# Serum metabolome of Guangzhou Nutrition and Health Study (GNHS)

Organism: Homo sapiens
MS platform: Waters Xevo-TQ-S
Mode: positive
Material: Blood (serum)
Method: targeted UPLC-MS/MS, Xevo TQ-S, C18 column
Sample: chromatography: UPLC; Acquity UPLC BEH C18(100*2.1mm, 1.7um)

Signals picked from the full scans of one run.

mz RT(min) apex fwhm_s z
298.100 0.53 2.7e3 1 -
282.100 0.57 1.1e4 1 -
282.100 0.61 1.3e5 2 -
310.200 0.64 9.2e5 3 -
282.100 0.79 1.1e6 1 -
310.200 0.79 1.3e6 2 -
121.900 0.79 1.1e4 1 -
121.900 0.82 7.9e3 1 -
121.900 0.84 2.9e4 1 -
282.100 0.96 3.0e4 1 -
121.900 0.96 1.1e4 1 -
121.900 0.99 1.5e4 1 -
282.100 1.00 2.9e4 2 -
368.100 1.06 5.3e3 1 -
282.100 1.08 2.5e4 1 -
121.900 1.09 1.4e4 3 -
121.900 1.16 9.9e3 1 -
282.100 1.17 1.9e5 2 -
121.900 1.26 4.0e3 1 -
121.900 1.33 8.7e3 3 -
282.100 1.37 1.3e6 3 -
